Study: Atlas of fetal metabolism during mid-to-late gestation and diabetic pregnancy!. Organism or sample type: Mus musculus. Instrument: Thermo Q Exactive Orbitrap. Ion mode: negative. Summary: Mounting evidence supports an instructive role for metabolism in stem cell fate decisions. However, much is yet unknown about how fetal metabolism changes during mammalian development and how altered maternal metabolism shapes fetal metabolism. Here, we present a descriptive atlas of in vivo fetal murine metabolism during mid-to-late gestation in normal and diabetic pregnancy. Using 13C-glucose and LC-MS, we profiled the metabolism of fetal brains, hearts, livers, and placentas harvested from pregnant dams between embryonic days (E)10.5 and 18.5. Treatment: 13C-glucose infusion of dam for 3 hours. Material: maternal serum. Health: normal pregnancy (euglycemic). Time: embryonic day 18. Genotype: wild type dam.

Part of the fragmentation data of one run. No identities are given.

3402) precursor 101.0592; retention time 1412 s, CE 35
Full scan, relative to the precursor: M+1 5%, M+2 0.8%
strong (>30%): 101.059 60.992 56.994
weak (<5%): 99.041 73.028 61.987

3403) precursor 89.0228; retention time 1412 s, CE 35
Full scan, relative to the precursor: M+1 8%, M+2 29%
strong (>30%): 89.023
weak (<5%): 73.010 71.012 55.932

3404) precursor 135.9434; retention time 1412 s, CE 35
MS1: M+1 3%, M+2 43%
strong (>30%): 135.943 109.940
weak (<5%): 94.979 80.963 78.957

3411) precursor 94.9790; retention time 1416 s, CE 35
strong (>30%): 94.979 76.968

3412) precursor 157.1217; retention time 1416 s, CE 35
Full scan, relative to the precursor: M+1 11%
strong (>30%): 157.122
medium (5-30%): 113.059
weak (<5%): 134.972 97.064 80.042

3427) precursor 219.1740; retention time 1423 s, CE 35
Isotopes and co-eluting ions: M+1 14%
strong (>30%): 219.174
weak (<5%): 133.064

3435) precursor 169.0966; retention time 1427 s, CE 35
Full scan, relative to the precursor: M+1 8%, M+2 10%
strong (>30%): 169.097
medium (5-30%): 71.012
weak (<5%): 140.070 125.096 107.015 82.028 50.058

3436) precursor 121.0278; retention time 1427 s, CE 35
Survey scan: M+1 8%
strong (>30%): 121.028 94.991
medium (5-30%): 105.125 93.033

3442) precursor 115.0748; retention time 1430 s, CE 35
strong (>30%): 115.075 71.012
medium (5-30%): 98.023 71.049 68.994 59.012
weak (<5%): 72.016 51.053

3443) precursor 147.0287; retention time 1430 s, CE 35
strong (>30%): 91.241 88.083 82.423 51.179

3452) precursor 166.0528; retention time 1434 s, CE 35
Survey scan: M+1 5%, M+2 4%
strong (>30%): 166.053 79.956
medium (5-30%): 68.994
weak (<5%): 122.966 80.964

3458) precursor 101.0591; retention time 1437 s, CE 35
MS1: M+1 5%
strong (>30%): 101.059 60.992 56.994
medium (5-30%): 99.041

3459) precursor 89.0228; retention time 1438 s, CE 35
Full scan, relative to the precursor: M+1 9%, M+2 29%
strong (>30%): 89.023
medium (5-30%): 73.010
weak (<5%): 59.012

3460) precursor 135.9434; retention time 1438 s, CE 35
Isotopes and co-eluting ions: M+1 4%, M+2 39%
strong (>30%): 135.943 109.940
weak (<5%): 94.979

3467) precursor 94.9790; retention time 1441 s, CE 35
strong (>30%): 94.979 76.968

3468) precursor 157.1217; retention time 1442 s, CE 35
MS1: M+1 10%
strong (>30%): 157.122
medium (5-30%): 113.059

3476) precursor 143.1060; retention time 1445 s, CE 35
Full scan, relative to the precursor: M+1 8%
strong (>30%): 143.106
medium (5-30%): 99.043 78.998
weak (<5%): 90.932 54.977

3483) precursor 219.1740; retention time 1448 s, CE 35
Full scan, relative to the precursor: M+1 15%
strong (>30%): 219.174
weak (<5%): 133.064

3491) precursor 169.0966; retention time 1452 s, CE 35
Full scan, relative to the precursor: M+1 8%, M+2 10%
strong (>30%): 169.097
medium (5-30%): 125.096 71.012
weak (<5%): 142.122

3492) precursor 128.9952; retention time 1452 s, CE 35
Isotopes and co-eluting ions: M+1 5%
strong (>30%): 128.995 68.994 58.992
medium (5-30%): 85.028

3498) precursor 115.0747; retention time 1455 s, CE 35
strong (>30%): 115.075 71.012
medium (5-30%): 102.095 85.055 81.993 71.049 68.994

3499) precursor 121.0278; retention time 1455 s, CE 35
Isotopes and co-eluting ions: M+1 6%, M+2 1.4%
strong (>30%): 121.028 94.991
medium (5-30%): 93.033

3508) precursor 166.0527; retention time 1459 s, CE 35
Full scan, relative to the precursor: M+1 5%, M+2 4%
strong (>30%): 166.053 79.956
medium (5-30%): 68.994
weak (<5%): 122.966 80.964

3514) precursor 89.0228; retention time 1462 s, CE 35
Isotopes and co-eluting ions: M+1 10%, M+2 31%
strong (>30%): 89.023
medium (5-30%): 73.010
weak (<5%): 87.007 59.012

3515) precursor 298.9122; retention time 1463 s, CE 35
strong (>30%): 280.902
medium (5-30%): 298.912 232.924 214.913
weak (<5%): 253.250

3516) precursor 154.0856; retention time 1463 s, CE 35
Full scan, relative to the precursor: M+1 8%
strong (>30%): 154.086
medium (5-30%): 106.087 96.008 85.007

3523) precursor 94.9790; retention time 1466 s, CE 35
strong (>30%): 94.979 76.968

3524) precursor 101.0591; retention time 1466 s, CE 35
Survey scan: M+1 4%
strong (>30%): 101.059 60.992 56.994
weak (<5%): 99.041 73.028

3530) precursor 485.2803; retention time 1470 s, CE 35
strong (>30%): 485.280 311.167
medium (5-30%): 466.869 326.952

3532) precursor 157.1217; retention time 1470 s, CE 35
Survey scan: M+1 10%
strong (>30%): 157.122
medium (5-30%): 113.059
weak (<5%): 134.971 73.028

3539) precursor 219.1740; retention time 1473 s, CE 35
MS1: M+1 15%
strong (>30%): 219.174
weak (<5%): 219.249 219.130 219.114 219.087

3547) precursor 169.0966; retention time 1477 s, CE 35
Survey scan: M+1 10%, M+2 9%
strong (>30%): 169.097
medium (5-30%): 125.096 71.012
weak (<5%): 152.106 149.069 142.122

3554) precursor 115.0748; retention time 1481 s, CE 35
strong (>30%): 115.075 71.012
medium (5-30%): 98.023 71.049 68.994

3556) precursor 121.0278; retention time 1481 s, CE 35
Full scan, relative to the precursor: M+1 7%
strong (>30%): 121.028 94.991
medium (5-30%): 110.880 93.033 92.952 74.099

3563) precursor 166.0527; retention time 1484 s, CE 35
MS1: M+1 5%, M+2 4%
strong (>30%): 166.053 79.956
medium (5-30%): 68.994
weak (<5%): 122.966 80.964

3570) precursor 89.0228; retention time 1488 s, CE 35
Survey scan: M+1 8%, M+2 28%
strong (>30%): 89.023
medium (5-30%): 73.010
weak (<5%): 71.012 69.042 59.012

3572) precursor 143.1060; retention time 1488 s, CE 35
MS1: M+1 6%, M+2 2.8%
strong (>30%): 143.106
medium (5-30%): 99.044 78.999
weak (<5%): 117.058 99.080 64.947

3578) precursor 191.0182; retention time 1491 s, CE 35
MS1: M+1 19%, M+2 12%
strong (>30%): 166.053 111.007 87.007 85.028
medium (5-30%): 82.975 64.016

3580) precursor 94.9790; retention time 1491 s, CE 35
strong (>30%): 94.979 76.968

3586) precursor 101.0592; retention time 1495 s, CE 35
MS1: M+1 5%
strong (>30%): 101.059 60.992 56.994
weak (<5%): 99.041 73.028 61.987

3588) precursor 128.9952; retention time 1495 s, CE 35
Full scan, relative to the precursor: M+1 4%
strong (>30%): 128.995 68.994 58.992
medium (5-30%): 85.028
weak (<5%): 85.064

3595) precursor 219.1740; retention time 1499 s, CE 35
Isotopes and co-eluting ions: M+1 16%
strong (>30%): 219.174
weak (<5%): 219.268 219.245 219.218 219.140 219.116 219.093

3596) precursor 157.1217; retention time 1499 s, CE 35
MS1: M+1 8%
strong (>30%): 157.122
medium (5-30%): 113.059
weak (<5%): 113.095 65.976

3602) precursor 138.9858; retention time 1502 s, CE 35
strong (>30%): 91.244 89.803 86.761 86.506 83.103 78.957 76.494 73.028 72.842 67.666

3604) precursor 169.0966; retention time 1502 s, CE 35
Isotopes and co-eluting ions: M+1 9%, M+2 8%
strong (>30%): 169.097
medium (5-30%): 142.122 71.012
weak (<5%): 125.095 62.951

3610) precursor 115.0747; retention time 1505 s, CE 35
strong (>30%): 115.075 71.012
medium (5-30%): 93.888 71.048 68.994 63.007

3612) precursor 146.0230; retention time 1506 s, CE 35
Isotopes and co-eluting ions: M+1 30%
strong (>30%): 130.046 102.362 94.592 85.155 71.594 55.584

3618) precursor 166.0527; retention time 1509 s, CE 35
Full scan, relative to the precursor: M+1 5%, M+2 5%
strong (>30%): 166.053 79.956
medium (5-30%): 68.994
weak (<5%): 122.966 80.964

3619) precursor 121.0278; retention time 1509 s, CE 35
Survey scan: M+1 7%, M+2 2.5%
strong (>30%): 121.028
medium (5-30%): 94.991 93.033

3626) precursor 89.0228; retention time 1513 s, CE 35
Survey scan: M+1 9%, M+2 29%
strong (>30%): 89.023
medium (5-30%): 73.010
weak (<5%): 74.926

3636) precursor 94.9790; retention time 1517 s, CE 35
strong (>30%): 94.979 76.968

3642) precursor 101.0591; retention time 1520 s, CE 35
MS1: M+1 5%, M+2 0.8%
strong (>30%): 101.059 60.992 56.994
weak (<5%): 99.041 73.028 61.987 57.033

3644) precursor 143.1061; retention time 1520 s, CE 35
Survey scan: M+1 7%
strong (>30%): 143.106
medium (5-30%): 99.044 78.999
weak (<5%): 86.936 82.866 70.912

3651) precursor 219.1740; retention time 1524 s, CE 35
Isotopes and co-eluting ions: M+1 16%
strong (>30%): 219.174
weak (<5%): 219.269 219.219 219.139 219.115 219.090

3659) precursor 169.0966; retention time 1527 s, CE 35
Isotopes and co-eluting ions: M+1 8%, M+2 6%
strong (>30%): 169.096
medium (5-30%): 71.012
weak (<5%): 140.069 138.996 125.095 82.028 68.012 62.896 54.896

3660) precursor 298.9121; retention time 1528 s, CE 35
strong (>30%): 280.902
medium (5-30%): 298.912 280.933 232.923 214.913
weak (<5%): 181.947 51.934

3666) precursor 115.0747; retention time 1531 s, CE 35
strong (>30%): 115.075 71.012
medium (5-30%): 71.049 68.994 59.012
weak (<5%): 59.984

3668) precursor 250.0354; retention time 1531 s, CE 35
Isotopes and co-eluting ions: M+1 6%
strong (>30%): 166.053
weak (<5%): 79.956 78.918

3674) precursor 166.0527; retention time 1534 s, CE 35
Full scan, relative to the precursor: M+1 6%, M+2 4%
strong (>30%): 166.053 79.956
medium (5-30%): 68.994
weak (<5%): 122.966 80.964

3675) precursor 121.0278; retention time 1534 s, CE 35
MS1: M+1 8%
strong (>30%): 121.028
medium (5-30%): 117.096 94.991 93.033 86.046 52.935
